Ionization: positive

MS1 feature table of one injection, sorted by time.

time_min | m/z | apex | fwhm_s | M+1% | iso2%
15.61 | 158.962 | 5.1e0 | 13 | - | -
15.63 | 184.981 | 1.9e1 | 9 | - | -
15.63 | 101.009 | 1.8e1 | 17 | - | -
15.63 | 537.170 | 1.7e1 | 15 | - | -
15.63 | 659.520 | 1.6e1 | 19 | - | -
15.63 | 183.960 | 9.1e0 | 6 | - | -
15.63 | 103.086 | 8.6e0 | 9 | - | -
15.64 | 146.975 | 7.9e0 | 10 | - | -
15.64 | 575.406 | 7.1e0 | 9 | - | -
15.64 | 716.530 | 5.2e0 | 11 | - | -
15.64 | 639.162 | 5.1e0 | 10 | - | -
15.66 | 655.285 | 1.9e1 | 12 | - | -
15.66 | 108.907 | 1.0e1 | 24 | - | -
15.66 | 282.215 | 7.1e0 | 7 | - | -
15.66 | 489.351 | 6.1e0 | 7 | - | -
15.66 | 226.179 | 3.0e0 | 11 | - | -
15.68 | 528.411 | 1.5e1 | 8 | - | -
15.69 | 483.830 | 9.1e0 | 13 | - | -
15.71 | 538.166 | 1.4e1 | 12 | - | -
15.71 | 135.971 | 1.0e1 | 9 | - | -
15.73 | 482.399 | 1.6e1 | 4 | - | -
15.73 | 716.190 | 1.2e1 | 8 | - | -
15.73 | 659.497 | 7.1e0 | 7 | - | -
15.73 | 284.280 | 5.1e0 | 10 | - | -
15.75 | 791.238 | 1.0e1 | 12 | - | -
15.76 | 184.984 | 1.9e1 | 8 | - | -
15.76 | 702.534 | 1.5e1 | 14 | - | -
15.76 | 100.079 | 8.6e0 | 8 | - | -
15.78 | 397.216 | 1.8e1 | 5 | - | -
15.78 | 172.986 | 7.5e0 | 5 | - | -
15.78 | 217.103 | 7.1e0 | 9 | - | -
15.80 | 144.980 | 1.2e1 | 15 | - | -
15.80 | 684.215 | 1.0e1 | 17 | - | -
15.80 | 102.069 | 8.5e0 | 12 | - | -
15.80 | 199.175 | 8.1e0 | 10 | - | -
15.80 | 717.172 | 5.1e0 | 9 | - | -
15.80 | 120.058 | 4.1e0 | 9 | - | -
15.81 | 746.564 | 1.6e1 | 8 | - | -
15.81 | 392.297 | 9.1e0 | 8 | - | -
15.81 | 424.354 | 7.7e0 | 10 | - | -
15.83 | 236.166 | 9.1e0 | 14 | - | -
15.83 | 124.087 | 6.8e0 | 11 | - | -
15.83 | 496.413 | 5.3e0 | 11 | - | -
15.85 | 170.099 | 1.3e1 | 15 | - | -
15.90 | 537.166 | 1.8e1 | 10 | - | -
15.90 | 703.540 | 8.2e0 | 13 | - | -
15.90 | 241.885 | 7.1e0 | 10 | - | -
15.90 | 747.601 | 3.0e0 | 5 | - | -
15.92 | 639.281 | 7.1e0 | 8 | - | -
15.92 | 453.400 | 6.1e0 | 6 | - | -
15.92 | 361.233 | 5.1e0 | 7 | - | -
15.93 | 440.362 | 1.6e1 | 13 | - | -
15.93 | 406.326 | 8.7e0 | 10 | - | -
15.93 | 529.425 | 7.1e0 | 4 | - | -
15.97 | 715.212 | 1.6e1 | 9 | - | -
15.97 | 106.909 | 1.1e1 | 7 | - | -
15.97 | 112.091 | 8.1e0 | 15 | - | -
15.97 | 141.957 | 6.1e0 | 8 | - | -
15.97 | 574.429 | 3.0e0 | 7 | - | -
15.98 | 438.387 | 1.3e1 | 10 | - | -
15.98 | 102.128 | 1.2e1 | 31 | - | -
15.98 | 136.022 | 1.0e1 | 17 | - | -
15.98 | 659.513 | 9.1e0 | 8 | - | -
15.98 | 406.941 | 9.1e0 | 8 | - | -
15.98 | 113.964 | 7.1e0 | 7 | - | -
15.98 | 183.967 | 5.1e0 | 5 | - | -
15.98 | 367.324 | 4.1e0 | 8 | - | -
16.02 | 658.520 | 1.8e1 | 9 | - | -
16.02 | 229.196 | 7.1e0 | 4 | - | -
16.02 | 207.158 | 5.1e0 | 10 | - | -
16.03 | 482.412 | 1.9e1 | 32 | - | -
16.03 | 184.985 | 1.4e1 | 13 | - | -
16.03 | 256.263 | 1.2e1 | 6 | - | -
16.03 | 106.905 | 1.2e1 | 46 | - | -
16.03 | 100.075 | 9.0e0 | 10 | - | -
16.03 | 556.429 | 8.1e0 | 6 | - | -
16.05 | 438.378 | 1.5e1 | 3 | - | -
16.05 | 149.023 | 1.2e1 | 9 | - | -
16.05 | 655.291 | 1.0e1 | 10 | - | -
16.05 | 406.337 | 8.1e0 | 7 | - | -
16.05 | 151.094 | 4.4e0 | 8 | - | -
16.07 | 440.366 | 1.3e1 | 8 | - | -
16.07 | 237.178 | 3.0e0 | 8 | - | -
16.10 | 396.332 | 1.5e1 | 16 | - | -
16.10 | 454.375 | 9.1e0 | 5 | - | -
16.10 | 279.160 | 8.1e0 | 13 | - | -
16.12 | 140.993 | 1.2e1 | 10 | - | -
16.12 | 102.131 | 9.6e0 | 10 | - | -
16.14 | 142.095 | 1.0e1 | 8 | - | -
16.14 | 658.503 | 1.0e1 | 6 | - | -
16.14 | 153.128 | 6.7e0 | 6 | - | -
16.14 | 397.341 | 4.1e0 | 7 | - | -
16.15 | 245.886 | 1.3e1 | 10 | - | -
16.15 | 101.010 | 1.2e1 | 10 | - | -
16.15 | 358.249 | 3.0e0 | 12 | - | -
16.17 | 171.147 | 1.5e1 | 15 | - | -
16.17 | 112.016 | 8.6e0 | 8 | - | -
16.17 | 443.340 | 8.1e0 | 6 | - | -
16.17 | 556.452 | 4.1e0 | 6 | - | -
16.17 | 114.089 | 2.0e0 | 9 | - | -
16.19 | 144.986 | 1.2e1 | 9 | - | -
16.20 | 149.026 | 1.4e1 | 8 | - | -
16.20 | 117.961 | 8.1e0 | 9 | - | -
16.20 | 386.310 | 3.0e0 | 5 | - | -
16.22 | 537.174 | 1.3e1 | 17 | - | -
16.22 | 146.983 | 1.1e1 | 17 | - | -
16.22 | 103.092 | 8.1e0 | 7 | - | -
16.22 | 527.429 | 6.1e0 | 13 | - | -
16.22 | 128.038 | 6.1e0 | 6 | - | -
16.22 | 101.882 | 3.0e0 | 6 | - | -
16.24 | 291.250 | 1.1e1 | 15 | - | -
16.24 | 631.192 | 1.0e1 | 7 | - | -
16.24 | 352.316 | 9.1e0 | 10 | - | -
16.24 | 642.216 | 7.8e0 | 8 | - | -
16.24 | 182.957 | 7.7e0 | 11 | - | -
16.24 | 419.325 | 6.1e0 | 12 | - | -
16.24 | 415.308 | 4.1e0 | 7 | - | -
16.26 | 105.956 | 7.1e0 | 15 | - | -
16.26 | 284.913 | 6.1e0 | 11 | - | -
16.26 | 114.089 | 2.0e0 | 9 | - | -
16.27 | 138.983 | 9.1e0 | 10 | - | -
16.29 | 747.547 | 2.0e0 | 6 | - | -
16.31 | 112.086 | 6.1e0 | 11 | - | -
16.31 | 529.420 | 3.0e0 | 9 | - | -
16.34 | 143.961 | 1.9e1 | 11 | - | -
16.34 | 144.988 | 1.6e1 | 7 | - | -
16.34 | 571.448 | 4.1e0 | 12 | - | -
16.34 | 120.057 | 4.1e0 | 15 | - | -
16.36 | 111.084 | 3.0e0 | 6 | - | -
16.37 | 271.278 | 1.5e1 | 9 | - | -
16.37 | 115.959 | 7.1e0 | 6 | - | -
16.39 | 136.024 | 1.0e1 | 9 | - | -
16.39 | 199.184 | 7.1e0 | 13 | - | -
16.41 | 115.964 | 1.0e1 | 6 | - | -
16.41 | 111.518 | 4.1e0 | 8 | - | -
16.41 | 112.115 | 4.1e0 | 6 | - | -
16.41 | 658.528 | 3.0e0 | 5 | - | -
16.43 | 114.091 | 4.1e0 | 9 | - | -
16.43 | 656.267 | 3.0e0 | 7 | - | -
16.44 | 105.953 | 9.1e0 | 9 | - | -
16.44 | 112.017 | 6.1e0 | 13 | - | -
16.44 | 101.972 | 6.1e0 | 10 | - | -
16.44 | 172.989 | 4.1e0 | 5 | - | -
16.44 | 116.107 | 3.0e0 | 5 | - | -
16.46 | 144.985 | 1.6e1 | 12 | - | -
16.46 | 571.448 | 4.1e0 | 12 | - | -
16.46 | 453.787 | 3.0e0 | 11 | - | -
16.48 | 103.956 | 1.3e1 | 16 | - | -
16.49 | 171.148 | 1.2e1 | 9 | - | -
16.49 | 245.879 | 8.1e0 | 6 | - | -
16.49 | 101.362 | 2.0e0 | 9 | - | -
16.51 | 199.180 | 8.1e0 | 14 | - | -
16.51 | 186.988 | 4.1e0 | 9 | - | -
16.51 | 117.959 | 3.0e0 | 8 | - | -
16.54 | 228.198 | 6.1e0 | 11 | - | -
16.54 | 453.793 | 3.0e0 | 11 | - | -
16.56 | 102.127 | 1.5e1 | 11 | - | -
16.56 | 171.152 | 1.3e1 | 11 | - | -
16.56 | 482.393 | 6.1e0 | 8 | - | -
16.56 | 105.957 | 4.5e0 | 7 | - | -
16.56 | 410.339 | 3.0e0 | 8 | - | -
16.58 | 101.007 | 4.1e0 | 8 | - | -
16.60 | 142.099 | 1.4e1 | 36 | - | -
16.60 | 338.345 | 1.1e1 | 9 | - | -
16.63 | 103.958 | 1.4e1 | 12 | - | -
16.63 | 146.979 | 8.1e0 | 7 | - | -
16.63 | 124.086 | 7.1e0 | 7 | - | -
16.66 | 195.123 | 5.1e0 | 9 | - | -
16.68 | 149.024 | 1.9e1 | 7 | - | -
16.68 | 103.094 | 7.1e0 | 9 | - | -
16.70 | 101.965 | 4.1e0 | 5 | - | -
16.75 | 537.170 | 3.0e0 | 9 | - | -
16.77 | 484.380 | 4.1e0 | 8 | - | -
16.77 | 654.250 | 4.1e0 | 7 | - | -
16.78 | 228.196 | 2.0e0 | 7 | - | -
16.80 | 144.989 | 1.5e1 | 8 | - | -
16.82 | 151.093 | 2.0e0 | 10 | - | -
16.88 | 102.129 | 1.8e1 | 20 | - | -
16.92 | 108.080 | 4.1e0 | 8 | - | -
16.94 | 136.020 | 6.1e0 | 7 | - | -
16.94 | 243.884 | 6.1e0 | 4 | - | -
16.94 | 613.199 | 5.1e0 | 7 | - | -
16.94 | 187.133 | 2.0e0 | 7 | - | -
16.97 | 170.092 | 6.3e0 | 5 | - | -
16.97 | 541.177 | 4.1e0 | 5 | - | -
17.00 | 147.934 | 1.7e1 | 39 | - | -
17.00 | 144.986 | 1.3e1 | 6 | - | -
17.00 | 199.189 | 3.0e0 | 9 | - | -
17.00 | 115.966 | 3.0e0 | 13 | - | -
17.02 | 198.188 | 4.1e0 | 7 | - | -
17.04 | 143.965 | 6.1e0 | 10 | - | -
17.07 | 171.151 | 4.1e0 | 10 | - | -
17.09 | 144.983 | 1.9e1 | 7 | 16 | -
17.09 | 108.907 | 9.1e0 | 6 | - | -
17.09 | 234.960 | 8.7e0 | 7 | - | -
17.09 | 100.509 | 7.1e0 | 6 | - | -
17.09 | 112.086 | 5.1e0 | 5 | - | -
17.09 | 129.066 | 4.1e0 | 5 | - | -
17.11 | 170.097 | 7.1e0 | 8 | - | -
17.14 | 122.096 | 3.0e0 | 10 | - | -
